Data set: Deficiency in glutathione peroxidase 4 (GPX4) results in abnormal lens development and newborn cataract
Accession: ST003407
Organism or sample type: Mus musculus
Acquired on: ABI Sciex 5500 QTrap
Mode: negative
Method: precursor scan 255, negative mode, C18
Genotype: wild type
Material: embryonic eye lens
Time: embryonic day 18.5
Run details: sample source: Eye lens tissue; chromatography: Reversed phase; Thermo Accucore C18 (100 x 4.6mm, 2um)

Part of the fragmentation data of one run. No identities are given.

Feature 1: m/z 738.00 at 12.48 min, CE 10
298.12 21
331.30 24
344.06 28
405.96 24
407.94 31
412.00 35
420.01 32
421.95 22
429.97 30
445.04 26
445.98 17
471.95 21
487.88 19
505.98 23
544.01 18
547.90 37
554.00 19
557.96 25
569.93 24
578.01 18
597.86 27
657.90 33
673.90 19
677.87 56
697.87 42
717.88 27
737.90 100
738.31 20

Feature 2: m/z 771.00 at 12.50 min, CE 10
333.05 27
367.03 27
396.95 27
432.92 32
436.92 33
442.89 31
462.94 31
476.92 32
482.92 31
500.90 45
502.96 34
506.90 42
522.90 38
526.91 50
546.95 38
566.90 50
584.96 31
586.89 45
606.86 34
626.90 27
630.87 36
650.91 28
671.04 30
690.89 43
710.87 42
730.86 37
750.91 45
770.84 100

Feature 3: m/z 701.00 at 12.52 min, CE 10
253.26 26
255.28 27
281.25 100
282.25 40
360.90 29
391.01 36
392.99 33
406.91 26
408.94 23
410.92 22
432.90 30
436.19 64
437.21 34
454.94 48
456.99 38
464.96 43
476.95 27
496.93 32
516.96 50
536.96 56
540.94 25
552.98 24
556.90 48
580.91 26
620.95 31
660.92 28
680.92 34
700.89 69

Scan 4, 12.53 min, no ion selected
358.61 4
690.83 17
700.55 14
716.90 100

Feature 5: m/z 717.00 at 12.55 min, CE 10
255.26 29
256.24 13
281.21 100
282.21 28
282.77 6
283.40 14
350.94 16
369.06 18
370.92 15
408.95 10
432.97 7
434.95 7
442.90 9
452.19 15
453.33 12
462.94 8
478.23 12
527.87 6
552.99 9
572.83 6
576.89 8
593.00 6
616.93 5
636.93 6
696.91 7
716.86 6
717.04 12
717.34 13

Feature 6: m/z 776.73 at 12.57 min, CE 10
329.25 8
331.27 69
444.21 6
451.37 100
451.77 5
452.35 6
462.22 15
464.23 5
466.21 7
494.85 4
776.86 4

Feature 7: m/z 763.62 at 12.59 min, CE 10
389.20 7
405.21 13
406.24 14
407.23 24
717.44 100

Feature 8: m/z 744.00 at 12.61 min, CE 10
281.25 100
281.62 5
282.28 77
283.25 16
283.50 12
374.05 12
383.98 5
422.98 13
460.02 16
462.20 6
478.19 19
479.24 36
480.20 17
497.93 13
513.92 5
553.86 5
579.92 12
619.93 8
684.00 12
723.88 19
743.84 12
744.37 19

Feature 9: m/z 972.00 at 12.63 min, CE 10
307.98 10
332.08 5
332.34 7
367.98 15
416.02 34
455.94 15
468.99 7
476.00 10
492.86 10
605.90 39
627.92 37
641.01 10
679.92 29
682.94 10
699.99 20
851.81 29
909.79 17
926.49 10
971.67 100
972.08 29

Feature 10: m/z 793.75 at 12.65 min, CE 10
309.26 10
329.23 12
330.27 15
331.19 18
332.26 6
360.99 9
392.15 8
447.20 10
449.25 8
461.19 5
465.18 100
480.33 4
481.23 8
713.90 7
773.95 4
793.46 14
794.02 6

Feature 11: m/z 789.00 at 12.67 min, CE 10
363.02 34
368.95 30
393.07 31
416.95 30
462.22 26
468.94 25
470.95 33
480.97 33
488.95 48
500.92 55
504.91 33
520.89 31
524.90 29
544.92 40
560.87 39
564.91 40
574.93 26
584.92 25
588.93 27
604.92 32
624.94 25
648.81 27
668.91 35
688.94 53
728.85 29
748.88 41
768.80 27
788.89 100

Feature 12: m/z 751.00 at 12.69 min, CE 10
303.24 96
304.21 40
305.28 24
331.25 100
332.25 61
345.92 13
388.90 12
403.06 21
417.01 15
436.17 61
437.20 17
446.15 16
449.04 13
462.97 27
464.24 46
464.86 18
465.24 40
482.98 14
485.15 15
486.95 15
506.91 15
526.90 24
567.03 21
586.97 14
606.90 22
670.95 34
750.91 18
751.34 18
